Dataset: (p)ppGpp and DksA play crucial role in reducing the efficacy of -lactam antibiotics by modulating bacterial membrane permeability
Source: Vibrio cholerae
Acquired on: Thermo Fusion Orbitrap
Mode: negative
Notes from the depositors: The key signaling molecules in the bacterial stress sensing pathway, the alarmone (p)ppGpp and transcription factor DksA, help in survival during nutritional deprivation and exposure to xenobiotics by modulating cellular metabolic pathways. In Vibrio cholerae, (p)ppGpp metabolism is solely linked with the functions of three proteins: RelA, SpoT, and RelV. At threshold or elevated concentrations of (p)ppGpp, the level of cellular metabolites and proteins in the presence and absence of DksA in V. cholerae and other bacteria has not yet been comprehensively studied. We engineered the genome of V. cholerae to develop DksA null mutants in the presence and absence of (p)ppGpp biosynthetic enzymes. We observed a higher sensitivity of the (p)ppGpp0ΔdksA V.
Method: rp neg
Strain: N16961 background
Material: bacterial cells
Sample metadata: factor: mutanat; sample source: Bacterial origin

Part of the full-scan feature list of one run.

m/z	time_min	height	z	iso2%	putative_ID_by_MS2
756.4799	11.72	2.3e5	1	10
509.2886	11.75	2.1e5	1	-
130.9924	11.75	4.5e4	-	-
824.4676	11.75	4.4e4	-	-
730.5033	11.75	4.4e4	1	-
209.0043	11.75	4.0e4	-	-
728.4488	11.75	3.7e4	1	-
645.4505	11.78	1.3e5	1	9	PA 32:1, C35H67O8P [M-H]-
226.9949	11.78	5.4e4	-	-
702.5082	11.78	3.6e4	-	-
886.4383	11.78	3.5e4	1	-
714.5082	11.81	6.2e5	1	6	PE 34:2, C39H74NO8P [M-H]-
130.9440	11.81	4.5e5	-	-
100.9334	11.81	4.3e5	-	-
158.9784	11.81	1.9e5	1	18
132.9233	11.81	1.2e5	-	-
110.9756	11.81	8.3e4	-	-
818.4507	11.81	8.0e4	1	13
425.2581	11.81	6.6e4	1	-
194.9886	11.81	4.8e4	-	-
176.9980	11.81	4.6e4	-	-
117.9285	11.81	4.3e4	-	-
144.9917	11.81	4.3e4	-	-
99.9256	11.81	4.3e4	-	-
751.4883	11.81	4.0e4	1	-
115.9205	11.84	7.3e5	-	-
116.9207	11.84	8.2e4	-	-
144.9233	11.84	7.0e4	-	-
131.9442	11.84	5.3e4	-	-
101.9336	11.84	4.8e4	-	-
113.9261	11.84	3.8e4	-	-
174.9560	11.87	1.7e6	-	-
146.9612	11.87	1.0e5	-	-
160.8419	11.87	5.2e4	-	-
162.8390	11.87	5.1e4	-	-
304.9142	11.90	2.4e5	1	-
372.9016	11.90	1.1e5	1	-
799.4540	11.90	3.8e4	-	-
502.8596	11.90	3.6e4	-	-
164.9272	11.93	1.4e5	-	-
440.8891	11.93	9.7e4	-	-
288.9367	11.93	6.4e4	1	15
508.8765	11.93	5.7e4	-	-
321.9043	11.93	5.6e4	-	-
389.8919	11.93	3.6e4	-	-
170.8332	11.96	5.4e5	1	50
242.9437	11.96	3.8e5	-	-
168.8362	11.96	3.7e5	-	-
310.9312	11.96	1.6e5	1	-
180.8620	11.96	7.9e4	-	-
136.8720	11.96	7.4e4	-	-
134.8751	11.96	6.7e4	-	-
226.9661	11.96	6.4e4	-	-
174.8272	11.96	6.0e4	1	65
178.8650	11.96	5.8e4	-	-
175.9593	11.96	5.5e4	-	-
300.9024	11.96	4.5e4	-	-
166.9243	11.96	4.2e4	-	-
178.9489	11.96	3.8e4	-	-
191.9462	11.99	2.1e5	1	-
174.8289	11.99	1.3e5	-	-
197.8522	11.99	7.1e4	-	-
195.8552	11.99	7.0e4	-	-
232.9148	11.99	6.0e4	-	-
198.9227	11.99	4.4e4	-	-
259.9338	12.02	9.6e4	-	-
327.9213	12.02	5.1e4	-	-
154.9327	12.02	4.5e4	-	-
543.2133	12.05	5.3e4	1	-
208.9365	12.05	3.8e4	-	-
368.8899	12.05	3.8e4	-	-
378.9186	12.08	1.3e5	1	-
119.9468	12.08	1.1e5	-	-
215.9218	12.11	4.9e4	-	-
395.9088	12.11	4.8e4	-	-
446.9061	12.14	5.6e4	-	-
514.8935	12.17	3.8e4	-	-
238.9318	12.23	4.0e4	-	-
316.9481	12.26	9.2e4	-	-
102.9566	12.26	9.1e4	-	-
128.9594	12.29	5.4e4	-	-
333.9383	12.29	4.2e4	-	-
384.9356	12.35	4.1e4	1	-
248.9606	12.38	1.6e5	-	-
152.9784	12.53	4.1e4	-	-
230.9559	12.59	4.4e4	-	-
190.9284	12.61	5.0e4	-	-
100.9334	12.61	4.6e4	-	-
122.0246	12.73	4.4e4	-	-
102.9566	12.79	7.1e4	-	-
132.8677	12.85	5.4e4	-	-
150.9827	12.97	4.6e4	-	-
96.9599	13.03	4.6e4	-	-
93.0077	13.06	4.8e4	-	-
190.9284	13.30	2.9e5	-	-
146.9385	13.30	1.9e5	-	-
160.8419	13.30	1.1e5	-	-
214.8800	13.30	7.9e4	-	-
132.8677	13.30	6.4e4	-	-
207.9186	13.30	5.3e4	-	-
258.9160	13.30	5.2e4	-	-
122.0246	13.30	4.7e4	-	-
180.8996	13.30	4.5e4	-	-
326.9036	13.30	4.2e4	-	-
197.8898	13.30	3.7e4	-	-
96.9599	13.33	6.4e4	-	-
96.9694	13.33	3.8e4	-	-
101.0242	13.39	3.6e4	-	-
111.0198	13.42	3.8e4	-	-
119.9468	13.45	6.1e4	-	-
122.0246	13.48	4.5e4	-	-
160.8423	13.54	3.6e4	-	-
101.0242	13.59	3.5e4	-	-
96.9599	13.68	6.9e4	-	-
122.0246	13.83	4.8e4	-	-
